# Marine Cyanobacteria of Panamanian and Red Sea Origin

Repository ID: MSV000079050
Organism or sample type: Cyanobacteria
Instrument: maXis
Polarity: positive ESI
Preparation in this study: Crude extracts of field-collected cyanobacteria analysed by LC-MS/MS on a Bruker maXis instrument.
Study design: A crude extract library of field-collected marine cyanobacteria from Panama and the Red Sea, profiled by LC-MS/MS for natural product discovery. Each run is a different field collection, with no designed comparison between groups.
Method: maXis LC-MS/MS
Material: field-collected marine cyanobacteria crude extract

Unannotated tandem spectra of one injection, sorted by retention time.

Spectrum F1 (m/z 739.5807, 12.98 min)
mz:
233.078 269.097 280.154 290.138 308.151 572.390 575.429 630.389 632.407 684.505 736.605 737.513 737.606 739.576
Int.:
71 50 48 92 86 100 62 65 72 54 60 73 98 84

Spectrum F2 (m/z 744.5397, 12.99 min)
mz:
205.084 233.080 251.091 269.103 308.149 460.265 572.393 632.411 684.516 685.521 688.490 709.380 742.522 744.538
Int.:
9 12 51 15 19 8 14 15 21 10 8 15 15 100

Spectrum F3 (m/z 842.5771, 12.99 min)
mz:
254.154 282.146 300.160 301.159 318.168 328.154 346.166 364.176 565.245 670.431 775.532 782.556 783.559 842.573
Int.:
7 5 7 9 12 7 27 6 6 5 5 14 8 100

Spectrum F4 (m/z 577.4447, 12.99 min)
mz:
109.106 237.145 253.149 295.185 296.186 557.507 563.500 563.876 574.427 574.488 574.887 575.401 575.465 577.444
Int.:
5 4 7 13 4 5 3 6 5 7 5 7 7 100

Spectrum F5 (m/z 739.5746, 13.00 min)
mz:
236.147 244.133 251.091 262.142 308.147 550.406 553.372 572.391 575.430 630.398 632.411 682.499 684.518 736.601
Int.:
54 55 43 50 74 43 39 71 63 41 76 46 100 47

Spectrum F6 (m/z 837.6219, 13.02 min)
mz:
254.154 300.160 318.171 346.166 347.170 364.175 476.304 610.405 670.427 722.525 782.554 833.537 833.601 834.605
Int.:
24 43 40 100 24 41 18 18 20 22 74 24 29 32

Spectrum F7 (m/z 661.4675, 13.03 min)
mz:
179.070 207.065 225.076 377.193 437.216 489.318 490.320 549.341 550.341 601.443 602.446 658.499 659.504 661.466
Int.:
4 7 21 6 5 8 3 12 6 7 3 4 5 100

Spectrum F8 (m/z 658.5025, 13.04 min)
mz:
179.070 189.055 197.081 207.066 225.076 377.196 437.216 489.319 490.322 549.339 550.343 601.443 656.484 658.500
Int.:
23 13 14 36 100 17 18 37 14 58 13 35 28 45

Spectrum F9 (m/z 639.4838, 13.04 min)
mz:
133.063 151.073 152.077 161.060 179.069 192.135 197.082 207.061 225.076 226.075 243.088 355.212 467.335 468.341
Int.:
17 15 12 21 41 11 22 30 100 23 15 14 18 14

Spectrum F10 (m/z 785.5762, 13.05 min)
mz:
146.118 147.120 360.252 370.062 388.086 580.280 781.550 782.583 782.641 785.572
Int.:
100 16 14 7 5 6 6 8 6 41

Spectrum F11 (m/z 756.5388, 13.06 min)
mz:
118.120 122.099 246.150 292.158 302.140 320.148 472.271 584.393 644.415 645.408 648.455 696.520 712.375 756.537
Int.:
6 13 6 12 14 16 6 13 12 5 6 13 6 100

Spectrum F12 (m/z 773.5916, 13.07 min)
mz:
136.112 137.109 137.129 291.202 325.215 400.174 421.253 473.074 702.097 770.622 771.566 771.612 771.728 773.590
Int.:
10 6 8 7 9 9 10 7 8 7 13 13 11 100
